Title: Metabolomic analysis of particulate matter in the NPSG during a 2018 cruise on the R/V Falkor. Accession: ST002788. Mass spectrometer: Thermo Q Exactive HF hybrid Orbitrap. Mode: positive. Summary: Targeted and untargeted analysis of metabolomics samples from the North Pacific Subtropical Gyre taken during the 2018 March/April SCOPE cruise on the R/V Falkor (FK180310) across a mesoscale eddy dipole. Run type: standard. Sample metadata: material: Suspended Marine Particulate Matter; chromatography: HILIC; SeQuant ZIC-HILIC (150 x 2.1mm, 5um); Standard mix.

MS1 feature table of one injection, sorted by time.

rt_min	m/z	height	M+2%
8.30	143.107	4.3e4	-
8.30	106.065	4.2e4	-
8.30	240.123	3.8e4	-
8.32	156.991	5.2e4	-
8.32	346.186	4.9e4	-
8.32	151.123	4.8e4	-
8.32	232.191	4.0e4	-
8.32	236.149	3.8e4	-
8.33	310.186	4.4e4	-
8.33	148.097	3.9e4	-
8.35	122.968	5.4e4	-
8.35	150.027	5.0e4	-
8.35	228.131	4.7e4	-
8.35	222.170	4.6e4	-
8.35	190.957	4.4e4	-
8.35	115.095	4.1e4	-
8.36	157.170	6.5e4	-
8.36	185.154	4.8e4	-
8.36	360.201	4.5e4	-
8.36	316.175	4.4e4	-
8.36	135.067	4.3e4	-
8.36	164.107	4.3e4	-
8.38	111.039	6.5e4	-
8.38	91.543	5.9e4	-
8.38	154.123	5.0e4	-
8.39	193.002	5.3e4	-
8.39	368.228	5.2e4	-
8.39	207.018	4.8e4	-
8.39	163.098	4.5e4	-
8.41	239.164	5.9e4	-
8.41	103.055	5.6e4	-
8.41	173.992	4.9e4	-
8.42	145.086	4.8e4	-
8.44	140.107	4.0e4	-
8.45	179.997	6.1e4	-
8.45	178.123	6.0e4	-
8.45	64.016	6.0e4	-
8.45	396.037	5.4e4	-
8.45	207.138	4.6e4	-
8.47	313.044	5.2e4	-
8.47	156.983	4.4e4	-
8.47	136.087	3.8e4	-
8.50	392.287	7.1e4	-
8.50	227.091	6.7e4	-
8.50	103.051	6.1e4	-
8.50	106.066	4.3e4	-
8.51	245.077	7.3e4	-
8.51	338.217	4.0e4	-
8.51	167.093	3.8e4	-
8.53	138.055	4.8e4	-
8.53	88.040	4.3e4	-
8.54	173.993	5.4e4	-
8.54	374.217	4.5e4	-
8.54	132.066	4.4e4	-
8.54	222.149	4.1e4	-
8.54	148.097	4.0e4	-
8.56	147.113	6.9e4	-
8.56	316.175	5.3e4	-
8.56	244.191	4.4e4	-
8.57	137.056	4.1e4	-
8.59	83.050	6.1e4	-
8.59	172.181	5.1e4	-
8.59	420.259	4.7e4	-
8.59	240.142	4.4e4	-
8.59	149.082	4.2e4	-
8.59	240.998	4.1e4	-
8.59	167.143	4.1e4	-
8.60	313.164	5.1e4	-
8.60	394.243	4.8e4	-
8.60	227.283	4.3e4	-
8.60	242.139	4.2e4	-
8.60	346.222	4.1e4	-
8.60	318.155	4.1e4	-
8.62	436.254	5.1e4	-
8.62	153.077	4.6e4	-
8.62	142.123	4.4e4	-
8.62	196.097	4.3e4	-
8.66	225.148	5.2e4	-
8.66	294.191	4.1e4	-
8.68	278.211	4.5e4	-
8.68	218.103	4.4e4	-
8.68	157.122	3.9e4	-
8.68	317.160	3.8e4	-
8.69	232.119	5.9e4	-
8.69	153.074	3.5e4	-
8.71	309.041	4.8e4	-
8.71	83.086	4.5e4	-
8.71	72.045	4.0e4	-
8.72	64.016	5.8e4	-
8.72	136.087	4.4e4	-
8.74	96.045	5.0e4	-
8.74	105.066	5.0e4	-
8.74	501.914	4.9e4	-
8.74	213.160	4.7e4	-
8.74	164.107	4.6e4	-
8.74	253.180	4.2e4	-
8.75	198.997	9.5e4	-
8.75	179.049	6.3e4	-
8.75	187.144	4.7e4	-
8.75	140.107	4.3e4	-
8.75	184.105	4.1e4	-
8.75	222.170	4.0e4	-
8.75	285.133	3.9e4	-
8.75	287.149	3.8e4	-
8.77	200.994	6.2e4	-
8.77	175.112	5.4e4	-
8.77	122.968	4.8e4	-
8.77	130.050	4.3e4	-
8.77	143.107	4.3e4	-
8.77	96.089	3.7e4	-
8.77	376.196	3.7e4	-
8.78	271.117	4.4e4	-
8.78	244.191	3.9e4	-
8.80	196.097	5.4e4	-
8.80	436.254	4.5e4	-
8.80	310.186	4.2e4	-
8.80	99.092	4.0e4	-
8.80	228.131	3.9e4	-
8.81	103.039	7.8e4	-
8.81	191.107	4.9e4	-
8.81	132.066	4.0e4	-
8.83	142.123	3.8e4	-
8.84	85.029	5.1e4	-
8.84	261.133	5.0e4	-
8.84	275.149	3.9e4	-
8.86	143.067	9.6e4	-
8.86	858.117	7.7e4	-
8.86	837.150	7.0e4	-
8.86	207.073	5.7e4	-
8.86	156.991	5.3e4	-
8.86	105.954	5.0e4	-
8.86	172.133	4.3e4	-
8.86	149.133	4.2e4	-
8.87	91.543	6.3e4	-
8.87	272.150	5.2e4	-
8.87	101.985	4.9e4	-
8.87	167.143	4.7e4	-
8.87	101.028	4.5e4	-
8.87	152.047	4.4e4	-
8.89	103.051	8.1e4	-
8.89	185.154	5.2e4	-
8.89	63.058	4.4e4	-
8.89	154.123	4.4e4	-
8.89	285.133	4.3e4	-
8.89	145.086	3.7e4	-
8.90	84.056	6.1e4	-
8.90	397.971	5.3e4	-
8.90	90.526	5.0e4	-
8.90	73.065	4.1e4	-
8.90	123.393	3.8e4	-
8.90	340.348	3.7e4	-
8.92	430.064	8.5e4	-
8.92	146.575	7.2e4	-
8.92	145.662	6.6e4	-
8.92	266.160	6.4e4	-
8.92	167.093	5.8e4	-
8.92	240.998	4.4e4	-
8.92	84.045	4.0e4	-
8.93	60.082	8.6e4	-
8.93	147.984	5.5e4	-
8.93	311.185	4.8e4	-
8.93	112.040	4.7e4	-
8.93	118.050	4.0e4	-
8.93	287.149	4.0e4	-
8.95	165.064	8.3e4	-
8.95	140.082	6.8e4	-
8.95	227.282	6.2e4	-
8.95	179.143	6.2e4	-
8.95	111.039	6.1e4	-
8.95	202.108	5.9e4	-
8.95	222.149	5.1e4	-
8.95	153.074	5.0e4	-
8.95	272.970	4.7e4	-
8.95	279.001	4.6e4	-
8.95	197.081	4.5e4	-
8.95	135.102	3.9e4	-
8.95	253.180	3.7e4	-
8.95	140.997	3.7e4	-
8.96	279.159	6.8e4	-
8.96	213.160	5.0e4	-
8.96	149.082	4.8e4	-
8.96	105.066	4.6e4	-
8.96	151.123	4.2e4	-
8.98	394.244	4.8e4	-
8.98	184.105	4.3e4	-
8.99	498.950	6.5e4	-
8.99	193.002	5.4e4	-
8.99	128.082	5.3e4	-
8.99	108.081	4.4e4	-
8.99	105.954	4.0e4	-
9.01	825.151	6.9e4	-
9.01	101.108	6.9e4	-
9.01	398.968	6.0e4	-
9.01	207.138	5.7e4	-
9.01	290.269	5.3e4	-
9.01	145.086	4.2e4	-
9.01	199.169	4.0e4	-
9.02	95.546	6.7e4	-
9.02	164.107	4.8e4	-
9.04	313.044	4.5e4	-
9.05	157.028	5.1e4	-
9.05	297.170	4.5e4	-
9.07	424.063	9.0e4	-
9.07	311.053	8.2e4	-
9.07	199.133	4.9e4	-
9.07	96.081	4.8e4	-
9.07	135.067	4.0e4	-
9.07	195.088	4.0e4	-
9.08	846.118	7.3e4	-
9.08	414.980	6.1e4	-
9.08	316.176	4.5e4	-
9.08	262.129	3.8e4	-
9.10	123.092	7.5e4	-
9.10	392.288	6.3e4	-
9.10	309.041	5.3e4	-
9.11	310.061	9.0e4	-
9.11	140.082	7.7e4	-
9.11	360.201	4.4e4	-
9.11	144.052	4.3e4	-
9.11	454.961	4.0e4	-
9.11	139.050	3.9e4	-
9.13	210.112	4.9e4	-
9.13	191.107	4.3e4	-
9.14	257.102	7.2e4	-
9.14	299.149	6.2e4	-
9.14	198.149	6.0e4	-
9.14	162.984	5.9e4	-
9.14	244.118	5.7e4	-
9.14	122.072	5.6e4	-
9.14	226.107	5.6e4	-
9.14	280.175	5.5e4	-
9.14	197.995	5.3e4	-
9.14	165.127	5.2e4	-
9.14	266.160	5.2e4	-
9.14	172.133	5.0e4	-
9.14	341.196	4.9e4	-
9.14	382.243	4.6e4	-
9.14	117.102	4.5e4	-
9.14	137.056	4.4e4	-
9.14	151.123	4.2e4	-
9.14	222.170	4.1e4	-
9.14	115.095	4.1e4	-
9.14	99.041	3.8e4	-
9.16	137.060	6.2e4	-
9.16	193.142	5.5e4	-
9.16	251.128	5.0e4	-
9.16	98.995	4.8e4	-
9.16	165.058	4.2e4	-
9.16	279.001	4.0e4	-
9.19	173.117	4.5e4	-
9.19	183.036	4.5e4	-
9.19	207.102	4.2e4	-
9.20	113.096	4.9e4	-
9.22	122.968	9.6e4	-
9.22	311.185	4.0e4	-
9.23	139.087	5.0e4	-
9.25	123.111	8.6e4	-
9.25	105.954	5.1e4	-
9.25	191.107	4.2e4	-
9.25	253.180	4.1e4	-
9.26	202.180	5.1e4	-
9.26	287.039	4.2e4	-
9.28	102.055	7.9e4	-
9.28	74.024	7.7e4	-
9.28	354.051	5.0e4	-
9.28	304.150	4.8e4	-
9.28	115.123	3.6e4	-
9.28	105.066	3.6e4	-
9.28	188.092	3.2e4	-
9.29	95.049	8.8e4	-
9.29	75.027	6.4e4	-
9.29	176.025	5.5e4	-
9.29	84.056	5.2e4	-
9.31	153.127	5.4e4	-
9.32	196.097	3.8e4	-
9.34	88.022	5.4e4	-
9.34	424.063	5.3e4	-
9.35	302.160	5.6e4	-
9.35	226.107	5.3e4	-
9.35	284.988	4.6e4	-
9.35	167.143	4.6e4	-
9.35	167.093	4.2e4	-
9.35	244.191	3.5e4	-
9.37	294.155	5.4e4	-
9.37	278.211	4.9e4	-
9.37	259.118	4.8e4	-
9.37	167.154	4.3e4	-
9.37	97.040	4.3e4	-
9.37	144.052	4.0e4	-
9.37	137.056	3.8e4	-
9.38	116.989	6.2e4	-
9.38	635.109	5.6e4	-
9.38	210.112	4.4e4	-
9.38	140.107	4.3e4	-
9.38	142.086	4.2e4	-
9.38	117.102	3.8e4	-
9.40	202.180	5.3e4	-
9.40	408.100	4.9e4	-
9.40	101.028	4.5e4	-
9.40	151.123	4.5e4	-
9.40	216.123	4.1e4	-
9.41	142.048	3.7e4	-
9.43	124.025	6.9e4	-
9.43	239.164	4.9e4	-
9.43	341.196	4.4e4	-
9.43	311.185	4.4e4	-
9.43	73.065	4.3e4	-
9.43	100.087	4.0e4	-
9.43	108.081	3.8e4	-
9.44	149.082	3.5e4	-
9.46	242.223	4.1e4	-
9.46	420.259	3.7e4	-
9.47	142.035	7.7e4	-
9.49	329.964	5.8e4	-
9.52	96.081	4.6e4	-
9.52	85.029	3.8e4	-
9.54	99.041	4.2e4	-
9.55	126.055	8.9e4	-
9.55	278.212	3.9e4	-
9.55	290.269	3.6e4	-
9.55	251.164	3.6e4	-
9.55	297.170	3.6e4	-
9.55	316.176	3.4e4	-
9.55	236.113	3.4e4	-
9.57	72.045	5.0e4	-
9.57	227.091	4.8e4	-
9.57	153.074	4.5e4	-
9.57	266.160	3.6e4	-
9.58	207.138	3.7e4	-
9.60	165.128	4.7e4	-
9.61	107.050	4.8e4	-
9.61	156.991	4.7e4	-
9.61	338.217	4.3e4	-
9.61	313.164	3.6e4	-
9.63	98.978	4.2e4	-
9.63	143.107	4.1e4	-
9.64	136.076	4.3e4	-
9.64	184.105	3.8e4	-
9.66	430.065	5.0e4	-
9.66	142.048	4.7e4	-
9.66	185.154	3.9e4	-
9.66	149.133	3.4e4	-
9.66	382.243	3.4e4	-
9.67	95.050	9.3e4	-
9.67	96.045	8.4e4	-
9.67	251.128	5.0e4	-
9.67	140.997	4.8e4	-
9.67	151.035	4.7e4	-
9.67	115.095	3.8e4	-
9.67	126.078	3.4e4	-
9.69	122.547	6.1e4	-
9.69	294.155	4.7e4	-
9.69	418.056	4.5e4	-
9.70	73.065	5.0e4	-
9.72	123.112	8.0e4	-
9.73	427.540	8.8e4	-
9.73	151.123	5.3e4	-
9.73	96.081	4.9e4	-
9.73	106.038	4.4e4	-
9.73	191.107	3.8e4	-
9.73	126.091	3.7e4	-
9.75	405.570	7.2e4	-
9.75	223.987	5.4e4	-
9.75	542.940	4.6e4	-
9.75	302.196	4.5e4	-
9.75	227.279	4.4e4	-
9.75	222.149	3.9e4	-
9.76	111.039	6.1e4	-
9.76	183.036	4.9e4	-
9.76	350.181	4.5e4	-
9.76	269.175	4.5e4	-
9.76	290.196	4.4e4	-
9.76	277.199	4.3e4	-
9.76	428.539	4.2e4	-
9.76	329.964	3.6e4	-
9.78	122.689	4.6e4	-
9.78	123.394	4.1e4	-
9.78	226.107	3.9e4	-
9.79	126.035	6.0e4	-
9.79	185.154	4.3e4	-
9.79	83.050	4.1e4	-
9.79	259.118	4.0e4	-
9.79	115.123	4.0e4	-
9.79	197.081	3.5e4	-
9.81	239.164	4.3e4	-
9.82	279.159	6.0e4	-
9.82	243.016	5.0e4	-
9.82	366.212	4.9e4	-
9.82	207.018	4.5e4	-
9.82	187.144	4.3e4	-
9.82	242.139	3.9e4	-
9.82	178.986	3.8e4	-
9.82	341.196	3.7e4	-
9.84	183.062	6.1e4	-
9.84	123.111	5.9e4	-
9.84	428.040	5.8e4	-
9.84	364.197	4.8e4	-
9.84	167.154	4.1e4	-
9.84	148.097	3.4e4	-
9.85	147.113	4.2e4	-
